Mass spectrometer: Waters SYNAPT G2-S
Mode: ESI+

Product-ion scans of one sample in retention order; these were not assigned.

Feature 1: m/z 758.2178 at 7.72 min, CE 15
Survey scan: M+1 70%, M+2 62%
281.0510  100 | 341.0169  49 | 147.0649  30 | 221.0845  30 | 282.0518  20 | 207.0315  16 | 326.9663  16 | 503.1072  15 | 415.0379  15 | 283.0531  11 | 355.0664  10 | 342.0138  10 | 758.2194  9 | 266.9989  9 | 429.0895  9 | 149.0462  8 | 416.0361  7 | 299.0614  7 | 417.0316  6 | 343.0138  5 | 430.0913  5 | 504.1099  5 | 356.0749  5 | 225.0421  4 | 431.0835  4 | 267.9995  4 | 342.0242  3 | 324.9839  3 | 415.0244  3 | 298.9743  3 | 729.1611  3

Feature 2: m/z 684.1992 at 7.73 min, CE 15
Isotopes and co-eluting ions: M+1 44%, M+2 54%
341.0172  100 | 221.0838  34 | 342.0139  31 | 147.0647  29 | 281.0505  26 | 207.0316  25 | 429.0901  24 | 430.0918  20 | 355.0674  19 | 343.0172  17 | 266.9983  17 | 431.0877  15 | 324.9852  15 | 430.0818  13 | 400.9871  12 | 359.0291  12 | 684.1940  12 | 149.0477  11 | 222.0825  11 | 207.0372  10 | 356.0717  6 | 401.9863  6 | 475.9987  6 | 402.9833  6 | 268.0004  6 | 208.0342  5 | 148.0629  5 | 150.0468  5 | 307.6989  5 | 475.0009  4 | 300.0546  4 | 672.2803  4 | 295.8195  4 | 475.0081  4 | 268.9992  4 | 400.9772  4

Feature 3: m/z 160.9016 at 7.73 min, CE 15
117.0856  100 | 101.0773  69 | 133.0754  66 | 103.9571  61 | 152.9223  61 | 105.9538  56 | 126.1274  56

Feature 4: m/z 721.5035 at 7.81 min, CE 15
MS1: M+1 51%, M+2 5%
721.4981  100 | 661.2076  76 | 664.4448  70 | 709.1173  70 | 306.8616  65 | 416.1568  59 | 425.3489  59 | 267.0159  56 | 408.1794  54 | 159.1185  50 | 236.8888  48 | 402.8889  48 | 578.0567  48 | 479.3296  46 | 671.9227  44 | 684.7075  44 | 586.6741  43 | 602.8404  43 | 414.3405  39 | 688.5673  39 | 296.2958  37 | 637.7438  37 | 144.9249  35 | 247.2078  35 | 567.8255  35 | 524.5310  33 | 633.0246  31 | 678.6398  31 | 176.8808  31 | 719.7113  30 | 286.9366  28 | 306.8181  28 | 416.7552  28 | 547.1660  28 | 143.0727  26 | 433.0276  26

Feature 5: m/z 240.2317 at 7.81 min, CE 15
223.1460  100 | 122.0939  91 | 159.0372  86 | 163.1202  80 | 164.1192  73 | 152.1427  59 | 140.9660  55 | 129.0671  54 | 179.1400  45 | 226.0768  45 | 147.0687  43 | 173.1308  43 | 200.1119  43 | 190.9997  39 | 167.0751  34 | 180.1472  34 | 146.0920  32

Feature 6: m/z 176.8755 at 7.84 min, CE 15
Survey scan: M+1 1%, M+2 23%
133.0880  100 | 122.9799  96 | 135.0880  96 | 132.0839  67 | 151.1234  67 | 133.0766  64 | 165.1389  58 | 125.1079  42 | 120.9828  33 | 134.0984  33

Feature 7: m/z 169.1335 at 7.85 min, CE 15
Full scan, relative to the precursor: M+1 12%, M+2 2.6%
151.0293  100 | 101.0794  97 | 123.0920  76 | 111.0944  61 | 169.1339  48

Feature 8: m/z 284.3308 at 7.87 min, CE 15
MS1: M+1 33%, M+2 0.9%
284.3291  100 | 190.1437  32 | 179.9639  15 | 176.1331  15 | 193.0610  13 | 268.1322  13 | 184.0953  13 | 190.1364  11 | 173.1080  10 | 222.9325  9 | 167.1065  9 | 162.9452  9 | 222.9389  8 | 274.1596  8 | 122.0985  7 | 198.1862  6 | 250.9640  6 | 227.1443  5 | 229.1088  5 | 268.9937  5 | 148.1137  5 | 188.1286  5 | 191.1435  5 | 192.9777  4 | 229.2179  4 | 178.9674  4 | 160.0597  4 | 162.0901  4 | 240.2334  4 | 252.9460  4 | 210.8778  4 | 213.1419  4 | 242.9856  4 | 268.9732  4

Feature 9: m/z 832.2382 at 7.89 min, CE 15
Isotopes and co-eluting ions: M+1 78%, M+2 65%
355.0692  100 | 281.0511  57 | 221.0840  48 | 356.0684  39 | 266.9999  39 | 267.8363  23 | 357.0671  22 | 207.0348  21 | 832.2301  20 | 147.0674  16 | 341.0212  13 | 415.0341  11 | 268.0001  10 | 503.1006  10 | 400.9861  10 | 341.0132  9 | 283.0450  9 | 282.0471  8 | 342.0154  8 | 417.0354  8 | 208.0322  8 | 430.0845  7 | 282.0550  7 | 342.0252  6 | 327.9635  6 | 429.0887  6 | 205.0143  6 | 149.0433  6 | 832.2490  5 | 222.0838  5 | 429.0772  5 | 147.0622  5 | 330.2456  5 | 326.9688  5 | 401.9835  5 | 267.9910  5

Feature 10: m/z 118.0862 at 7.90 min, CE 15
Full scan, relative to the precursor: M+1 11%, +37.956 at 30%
118.0878  100

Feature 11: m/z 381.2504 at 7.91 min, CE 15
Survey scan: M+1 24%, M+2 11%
324.9832  100 | 241.2332  83 | 197.1350  66 | 240.2333  63 | 250.0928  63 | 381.2517  58 | 315.8564  56 | 246.1548  49 | 131.0711  44 | 370.1125  42 | 365.2888  41 | 255.0486  34 | 292.1348  34 | 306.2303  34 | 188.1447  32 | 196.1166  32 | 212.1043  32 | 335.7619  32 | 300.2642  31 | 296.6857  29 | 182.1309  28 | 282.2471  27 | 312.1696  27 | 168.0981  25 | 170.0972  25 | 228.0439  24 | 310.2072  24

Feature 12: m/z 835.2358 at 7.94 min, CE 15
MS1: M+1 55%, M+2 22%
221.0851  100 | 357.0660  89 | 356.0721  60 | 283.0442  56 | 222.0876  50 | 355.0710  50 | 147.0646  34 | 341.0208  29 | 282.0516  28 | 208.0331  25 | 835.2347  24 | 343.0131  24 | 281.0490  23 | 417.0321  22 | 343.0206  21 | 267.9984  21 | 358.0716  20 | 504.1151  19 | 355.0607  19 | 209.0296  19 | 327.9687  19 | 284.0458  18 | 342.0250  17 | 223.0827  16 | 281.0570  16 | 402.9760  16 | 818.2175  15 | 480.5371  15 | 268.9948  15 | 268.0076  15 | 149.0417  15 | 808.6005  14 | 346.9750  14 | 402.9894  14 | 810.6181  13 | 144.1138  12
